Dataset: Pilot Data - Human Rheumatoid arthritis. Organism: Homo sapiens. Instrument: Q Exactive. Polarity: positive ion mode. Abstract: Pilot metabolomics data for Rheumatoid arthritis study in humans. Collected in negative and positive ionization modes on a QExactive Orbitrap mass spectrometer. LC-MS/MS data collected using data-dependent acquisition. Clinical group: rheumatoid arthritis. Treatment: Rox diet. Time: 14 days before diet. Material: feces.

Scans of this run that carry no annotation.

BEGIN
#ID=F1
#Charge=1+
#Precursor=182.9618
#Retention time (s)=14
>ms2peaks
"172.9779","14"
"162.9937","100"
"153.0094","63"
"144.9829","6"
"134.9987","86"
"116.9881","8"
"105.0033","4"
END

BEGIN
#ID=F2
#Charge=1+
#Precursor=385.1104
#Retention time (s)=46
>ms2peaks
"385.1100","100"
"223.0579","12"
"110.0715","10"
"86.0964","9"
"84.0811","13"
"84.0443","5"
"72.0812","8"
"70.0655","19"
END

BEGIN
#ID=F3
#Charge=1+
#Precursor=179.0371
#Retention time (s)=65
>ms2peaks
"179.0370","100"
"155.9752","9"
"134.0966","12"
"109.0759","6"
END

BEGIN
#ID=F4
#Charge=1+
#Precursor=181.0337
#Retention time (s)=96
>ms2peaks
"181.0341","100"
"175.9827","7"
"139.0388","12"
"110.0599","7"
END

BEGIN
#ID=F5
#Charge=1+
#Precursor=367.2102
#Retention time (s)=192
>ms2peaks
"367.2091","100"
"349.2016","5"
"321.0862","8"
"317.7034","5"
"180.1020","14"
"137.0591","4"
"126.0912","6"
"86.0966","11"
"84.0809","7"
END

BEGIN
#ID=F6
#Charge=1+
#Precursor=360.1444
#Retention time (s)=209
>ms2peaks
"360.1444","100"
"342.1333","14"
"324.1235","8"
"274.0787","5"
"244.1360","5"
"235.1160","5"
"234.1130","9"
"230.1214","6"
"198.0220","8"
"192.1026","5"
"167.1611","5"
"152.0707","8"
"149.8227","4"
"145.9552","4"
"138.0920","5"
"126.0913","8"
"124.0758","12"
"94.0531","5"
"86.0966","8"
"83.0857","8"
"70.0656","6"
END

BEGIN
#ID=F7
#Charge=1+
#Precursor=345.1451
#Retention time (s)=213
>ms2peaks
"345.1443","100"
"327.1695","6"
"326.9951","4"
"317.1496","9"
"285.1600","11"
"285.0846","6"
"278.1877","4"
"266.1172","9"
"265.9333","4"
"220.0967","10"
"208.0967","7"
"190.0842","4"
"180.1015","13"
"166.0501","6"
"162.0915","6"
"148.0756","7"
"138.0545","9"
"131.0515","4"
"120.0806","5"
"117.1306","4"
"94.0526","11"
END

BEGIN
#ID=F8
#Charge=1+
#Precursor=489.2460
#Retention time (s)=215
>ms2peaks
"489.2455","100"
"378.1477","7"
"373.1626","23"
"180.1027","13"
"116.0708","12"
"111.0056","8"
"86.0968","15"
"70.0657","13"
"65.0657","6"
"54.9414","7"
END

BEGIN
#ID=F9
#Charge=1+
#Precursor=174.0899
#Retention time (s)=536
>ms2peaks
"174.0900","100"
"133.0636","37"
"92.0371","13"
"57.9695","4"
END

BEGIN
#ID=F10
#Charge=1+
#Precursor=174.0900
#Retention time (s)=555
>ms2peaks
"174.0901","100"
"133.0634","27"
"110.9157","6"
"110.1268","6"
"92.0370","10"
"72.1019","5"
"57.8992","5"
"57.0046","5"
END

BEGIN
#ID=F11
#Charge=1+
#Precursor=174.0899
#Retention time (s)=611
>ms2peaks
"174.0903","100"
"133.0635","27"
"106.0525","6"
"92.0369","21"
"91.9041","4"
"91.1003","4"
"60.0749","3"
END

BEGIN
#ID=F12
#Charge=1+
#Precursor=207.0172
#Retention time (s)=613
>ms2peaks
"184.0016","19"
"165.9910","9"
"165.1135","4"
"156.9907","5"
"148.0868","2"
"133.9746","44"
"124.0869","3"
"116.9718","5"
"115.9641","100"
END
